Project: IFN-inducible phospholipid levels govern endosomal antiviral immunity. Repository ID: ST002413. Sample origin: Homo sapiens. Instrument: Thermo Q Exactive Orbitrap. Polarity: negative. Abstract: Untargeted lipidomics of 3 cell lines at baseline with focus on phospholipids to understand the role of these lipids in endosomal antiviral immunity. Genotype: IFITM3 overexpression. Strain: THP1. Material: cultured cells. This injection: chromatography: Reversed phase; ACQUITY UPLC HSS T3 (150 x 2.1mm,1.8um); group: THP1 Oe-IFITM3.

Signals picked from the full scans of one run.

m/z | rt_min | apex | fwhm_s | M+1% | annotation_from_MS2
1261.8198 | 11.86 | 1.2e5 | 17 | 73 |
782.5377 | 11.88 | 2.0e5 | 10 | 50 |
915.6007 | 11.91 | 2.3e5 | 13 | 56 | PI 40:3, C49H89O13P [M-H]-
719.5379 | 11.91 | 2.3e5 | 14 | 45 | SM 32:1;O2, C37H75N2O6P [M+HCOO]-
736.5198 | 11.91 | 1.3e5 | 11 | 48 |
1235.8051 | 11.91 | 1.2e5 | 13 | 68 |
718.4846 | 11.91 | 1.2e5 | 17 | 47 |
733.5536 | 11.91 | 1.1e5 | 13 | - |
722.5012 | 11.93 | 3.9e5 | 18 | 43 | PC 28:0, C36H72NO8P [M+HCOO]-
833.6318 | 11.98 | 1.2e6 | 6 | 52 |
877.5847 | 11.98 | 1.3e5 | 15 | 47 |
759.5695 | 11.98 | 1.1e5 | 17 | 44 |
1068.6736 | 12.00 | 5.6e5 | 8 | 60 |
1082.6893 | 12.00 | 5.1e5 | 8 | 61 |
745.5538 | 12.00 | 2.5e5 | 18 | 47 | SM 34:2;O2, C39H77N2O6P [M+HCOO]-
1022.6672 | 12.00 | 2.1e5 | 7 | 46 |
1085.6607 | 12.00 | 1.9e5 | 7 | 53 |
762.5370 | 12.00 | 1.8e5 | 8 | 50 |
824.5487 | 12.05 | 6.3e5 | 15 | 53 | PC 36:5, C44H78NO8P [M+HCOO]-
748.5170 | 12.05 | 5.6e5 | 22 | 48 |
838.5641 | 12.05 | 2.9e5 | 17 | 51 | PC 36:5, C44H78NO8P [M+CH3COO]-
841.5387 | 12.05 | 1.4e5 | 15 | 44 |
765.5047 | 12.05 | 1.2e5 | 21 | 45 |
849.5901 | 12.07 | 2.8e5 | 13 | 32 |
850.5629 | 12.07 | 2.5e5 | 28 | 64 | PC 38:6, C46H80NO8P [M+HCOO]-
439.3811 | 12.09 | 1.6e5 | 7 | 30 |
736.4950 | 12.12 | 1.3e6 | 8 | 46 | PE 36:5, C41H72NO8P [M-H]-
762.5094 | 12.14 | 1.4e6 | 11 | 48 | PE 38:6, C43H74NO8P [M-H]-
774.5327 | 12.14 | 5.5e5 | 27 | 42 | PC 32:2, C40H76NO8P [M+HCOO]-
706.4845 | 12.14 | 2.2e5 | 15 | 40 |
686.4797 | 12.14 | 1.6e5 | 18 | 37 |
906.6202 | 12.19 | 7.0e5 | 6 | 56 |
920.6363 | 12.19 | 6.3e5 | 6 | 52 |
860.6136 | 12.19 | 4.1e5 | 6 | 52 |
923.6097 | 12.19 | 2.6e5 | 6 | 54 |
896.5930 | 12.19 | 1.4e5 | 6 | 46 |
766.5424 | 12.23 | 2.9e5 | 11 | 46 |
791.5207 | 12.23 | 1.1e5 | 29 | 44 |
917.6166 | 12.26 | 1.1e5 | 14 | 48 |
365.3439 | 12.30 | 5.0e5 | 7 | 26 |
800.5483 | 12.33 | 9.2e5 | 25 | 48 | PC 34:3, C42H78NO8P [M+HCOO]-
712.4957 | 12.33 | 5.0e5 | 18 | 43 | PE 34:3, C39H72NO8P [M-H]-
694.4845 | 12.33 | 2.4e5 | 14 | 40 | C39H69NO7P-
339.3281 | 12.35 | 5.9e5 | 7 | 25 |
817.5390 | 12.35 | 2.2e5 | 22 | 50 |
814.5641 | 12.37 | 4.0e5 | 35 | 51 | PC 34:3, C42H78NO8P [M+CH3COO]-
733.5535 | 12.37 | 2.6e5 | 18 | 42 |
788.5261 | 12.37 | 2.2e5 | 13 | 48 | PE 40:7, C45H76NO8P [M-H]-
843.5547 | 12.37 | 1.3e5 | 33 | - |
784.5530 | 12.40 | 1.1e5 | 36 | 49 |
1263.8360 | 12.42 | 2.4e5 | 13 | 76 |
750.5088 | 12.49 | 1.4e5 | 10 | 50 |
783.4963 | 12.54 | 4.7e5 | 11 | 44 |
762.5344 | 12.54 | 2.1e5 | 28 | 47 |
768.5579 | 12.54 | 1.5e5 | 21 | 42 |
778.4590 | 12.54 | 1.3e5 | 11 | 44 |
720.5003 | 12.56 | 1.3e7 | 11 | 45 | C41H71NO7P-
744.5662 | 12.56 | 6.3e5 | 7 | 47 |
761.5563 | 12.56 | 6.3e5 | 7 | 42 |
788.4896 | 12.56 | 5.3e5 | 11 | 46 |
758.5817 | 12.56 | 5.0e5 | 7 | 44 |
802.5039 | 12.56 | 4.4e5 | 11 | 45 |
805.4786 | 12.56 | 4.3e5 | 12 | 40 |
840.5794 | 12.56 | 3.3e5 | 36 | 49 |
1442.0083 | 12.56 | 1.6e5 | 8 | 93 | C82H143N2O14P2-
734.5353 | 12.56 | 1.4e5 | 6 | - |
698.5599 | 12.56 | 1.3e5 | 7 | 48 |
571.4716 | 12.56 | 1.1e5 | 6 | - |
826.5639 | 12.61 | 7.2e5 | 33 | 52 |
788.5498 | 12.61 | 2.4e5 | 24 | 45 |
597.4874 | 12.61 | 1.1e5 | 7 | - |
708.4998 | 12.61 | 1.1e5 | 21 | 51 | C40H71NO7P-
852.5790 | 12.65 | 4.7e5 | 30 | 54 | PC 38:5, C46H82NO8P [M+HCOO]-
866.5954 | 12.65 | 2.3e5 | 33 | 49 | PC 38:5, C46H82NO8P [M+CH3COO]-
738.5113 | 12.68 | 8.5e5 | 31 | 43 | PE 36:4, C41H74NO8P [M-H]-
790.5408 | 12.68 | 3.9e5 | 8 | 49 | PE 40:6, C45H78NO8P [M-H]-
878.5942 | 12.68 | 1.2e5 | 23 | 67 |
810.5687 | 12.72 | 7.1e5 | 15 | 50 |
453.3967 | 12.72 | 1.4e5 | 7 | 26 |
353.3438 | 12.72 | 1.0e5 | 7 | - |
824.5838 | 12.75 | 2.9e5 | 15 | 49 |
747.5688 | 12.81 | 3.9e6 | 16 | 43 |
746.5159 | 12.81 | 2.7e6 | 14 | 46 |
761.5846 | 12.81 | 1.6e6 | 16 | 47 |
491.3613 | 12.81 | 1.1e6 | 158 | - |
764.5552 | 12.81 | 5.6e5 | 10 | 46 |
687.5445 | 12.81 | 2.0e5 | 15 | 36 |
737.5419 | 12.81 | 1.6e5 | 14 | 46 |
750.5335 | 12.86 | 1.3e6 | 36 | 45 | PC 30:0, C38H76NO8P [M+HCOO]-
767.5210 | 12.86 | 2.4e5 | 22 | 52 |
696.5002 | 12.88 | 1.0e6 | 20 | 46 |
858.5519 | 12.88 | 3.5e5 | 26 | 48 |
772.5291 | 12.88 | 2.4e5 | 18 | 52 |
836.5829 | 12.88 | 1.5e5 | 41 | - | C47H83NO9P-
845.5374 | 12.88 | 1.2e5 | 20 | - |
776.5478 | 12.91 | 6.6e6 | 25 | 46 |
790.5647 | 12.91 | 2.7e6 | 23 | 48 |
353.3437 | 12.91 | 1.7e5 | 7 | 24 |
832.5097 | 12.93 | 1.4e5 | 11 | - |
802.5635 | 12.95 | 4.7e6 | 27 | 49 |
